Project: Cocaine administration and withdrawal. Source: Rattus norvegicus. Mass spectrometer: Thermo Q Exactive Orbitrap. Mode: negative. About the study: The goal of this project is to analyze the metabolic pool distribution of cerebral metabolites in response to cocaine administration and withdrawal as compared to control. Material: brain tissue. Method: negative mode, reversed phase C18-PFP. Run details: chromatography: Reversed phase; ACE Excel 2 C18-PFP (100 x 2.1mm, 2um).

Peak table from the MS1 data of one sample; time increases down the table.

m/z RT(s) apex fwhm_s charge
207.1 147 6.1e3 2 -
192.1 148 3.9e4 2 1
449.0 148 5.5e3 3 -
275.1 148 1.7e4 2 1
549.2 148 8.0e3 2 -
468.1 148 6.4e3 4 -
446.2 149 1.5e4 2 -
457.1 149 7.9e3 2 -
227.2 149 1.0e4 3 -
222.1 149 8.8e3 1 -
915.2 149 8.0e3 3 -
297.1 149 6.1e3 3 -
417.3 150 9.6e3 3 1
206.1 150 8.1e3 2 -
916.0 150 7.8e3 4 1
657.3 150 7.4e3 4 -
351.2 150 6.9e3 3 -
658.0 150 6.9e3 3 1
668.2 150 5.8e3 3 -
912.6 150 1.6e4 5 1
914.7 150 6.8e3 5 -
884.4 151 1.8e4 4 1
380.2 151 1.3e4 2 1
912.3 151 1.2e4 3 1
884.8 151 2.0e4 4 -
450.3 151 1.3e4 2 -
822.6 152 1.7e4 2 1
245.2 152 1.0e4 3 -
953.9 152 9.3e3 3 1
284.2 152 5.5e3 5 -
856.6 152 9.8e3 3 1
840.4 152 5.9e3 4 -
936.7 152 5.7e3 6 -
126.1 153 1.8e4 2 -
661.2 153 8.2e3 3 1
549.2 153 7.7e3 2 -
221.1 153 1.9e4 2 -
214.1 154 1.1e4 2 -
989.8 154 6.9e3 2 1
144.1 154 1.6e4 2 -
389.2 154 1.3e4 2 -
427.3 154 5.4e3 2 -
729.2 155 9.2e3 4 -
577.3 155 7.3e3 4 -
566.4 155 7.2e3 2 1
265.2 155 6.3e3 3 1
617.2 155 6.2e3 3 -
173.1 155 5.7e3 3 -
215.1 156 1.2e4 2 -
259.0 156 7.7e3 3 1
373.2 156 6.7e3 3 -
486.2 156 5.9e3 10 -
454.0 156 1.1e4 5 -
478.2 156 6.9e3 5 1
840.3 156 5.7e3 2 -
892.4 156 5.7e3 3 -
455.0 156 5.6e3 4 -
436.2 157 2.3e4 4 1
851.2 157 1.8e4 3 1
576.3 157 1.7e4 4 -
873.3 157 7.6e3 3 1
828.4 157 5.5e3 6 -
829.0 157 2.2e4 2 1
453.4 157 1.0e4 4 -
500.3 157 8.7e3 2 -
206.6 157 8.3e3 3 -
512.0 157 8.1e3 4 -
271.1 158 1.8e4 3 1
858.3 158 1.5e4 3 -
751.1 158 2.6e4 8 1
803.9 158 1.3e4 3 1
813.7 158 6.9e3 3 -
214.1 158 6.7e3 3 -
194.1 159 2.5e4 2 -
288.2 159 1.9e4 2 1
275.2 159 1.3e4 2 -
411.2 159 1.1e4 2 1
429.0 159 7.7e3 2 1
796.7 159 6.4e3 3 -
797.2 159 9.2e3 4 -
750.7 159 8.7e3 1 -
503.2 159 7.2e3 3 -
755.8 160 1.1e4 3 1
123.0 160 9.2e3 2 -
501.3 160 5.5e3 5 -
862.2 161 7.0e3 7 -
819.4 161 6.9e3 5 1
417.3 161 5.6e3 3 -
241.2 161 5.7e3 2 -
261.2 161 5.5e3 2 -
342.2 161 5.5e3 2 -
424.1 161 4.0e4 5 1
444.1 161 8.1e3 4 -
932.7 161 7.2e3 7 1
562.2 162 1.4e4 2 1
570.5 162 8.5e3 3 -
761.2 162 7.8e3 3 -
923.2 162 5.8e3 5 -
271.2 162 1.5e4 2 -
951.7 162 7.9e3 2 1
950.8 162 6.5e3 4 -
916.9 163 1.2e4 4 -
373.1 163 6.8e3 2 -
472.2 163 5.7e3 4 -
684.0 163 5.4e3 2 -
916.4 163 1.4e4 3 1
471.3 163 1.1e4 2 -
571.2 163 9.3e3 2 1
522.2 163 7.7e3 2 -
458.1 163 6.2e3 2 -
468.2 163 6.1e3 2 -
927.3 163 5.5e3 4 -
800.1 164 1.1e4 4 -
859.0 164 1.0e4 3 1
837.2 164 2.0e4 2 1
828.8 164 1.7e4 2 1
207.0 164 1.2e4 5 -
439.4 164 8.9e3 3 -
861.2 164 7.6e3 2 -
881.0 164 5.5e3 4 1
436.2 165 1.6e4 3 1
355.2 165 8.5e3 2 1
851.2 165 7.6e3 3 1
655.3 165 6.2e3 3 1
206.5 165 5.6e3 3 -
853.2 165 5.6e3 2 1
304.1 165 9.4e3 2 -
588.0 165 9.0e3 2 1
286.3 165 5.9e3 2 -
780.7 166 3.0e4 2 1
378.1 166 2.8e4 2 1
712.1 166 9.1e3 2 -
519.9 166 8.9e3 2 -
467.3 166 8.6e3 2 -
475.1 166 6.2e3 2 -
602.0 166 5.6e3 4 -
380.2 166 2.6e4 2 1
520.2 166 1.2e4 4 1
242.2 166 8.6e3 2 -
793.3 166 8.0e3 3 1
631.3 166 7.9e3 3 1
363.2 166 5.5e3 3 -
823.2 167 4.7e4 2 1
402.2 167 1.9e4 2 1
825.3 167 1.7e4 2 1
845.2 167 1.6e4 2 1
230.2 167 1.5e4 2 -
497.9 167 9.8e3 5 1
969.7 167 8.7e3 3 -
868.3 167 5.9e3 5 1
425.2 167 1.1e4 2 -
462.1 167 7.4e3 6 -
867.2 167 6.0e3 5 -
780.1 168 5.4e3 4 -
323.2 168 5.8e3 2 -
305.1 168 1.0e4 2 -
388.2 168 6.8e3 2 -
413.3 169 9.2e3 2 -
736.3 169 9.1e3 3 1
862.2 169 5.5e3 2 -
410.3 169 1.4e4 2 1
379.1 170 2.6e4 2 -
265.1 170 9.9e3 2 -
740.8 170 7.1e3 3 -
746.0 170 6.2e3 2 1
802.3 170 6.0e3 2 -
762.1 170 5.7e3 5 -
750.0 170 2.2e4 2 -
229.1 170 1.1e4 2 -
761.6 170 9.6e3 2 1
359.2 170 8.9e3 2 -
263.1 170 8.3e3 3 -
574.1 171 1.5e4 2 1
939.4 171 9.2e3 3 1
606.9 171 6.7e3 3 -
953.0 171 5.9e3 4 -
522.1 171 1.9e4 4 1
515.4 171 1.1e4 2 1
524.2 171 6.8e3 5 1
543.7 172 2.2e4 4 -
354.2 172 5.7e3 6 -
667.8 172 5.5e3 2 -
206.0 172 2.6e4 2 1
543.4 172 2.4e4 3 -
205.1 172 5.5e3 5 -
699.2 173 1.4e4 2 1
721.2 173 8.9e3 2 1
350.1 173 6.8e3 2 -
340.2 173 6.5e3 2 -
336.1 173 2.6e4 2 1
785.8 173 6.8e3 3 -
267.1 173 5.5e3 4 -
282.0 174 1.2e4 2 -
495.1 174 9.8e3 2 1
749.5 174 8.6e3 3 -
898.2 174 8.0e3 3 -
441.2 174 8.0e3 2 -
318.2 174 6.3e3 3 -
440.0 174 6.0e3 4 -
238.1 174 5.8e3 3 -
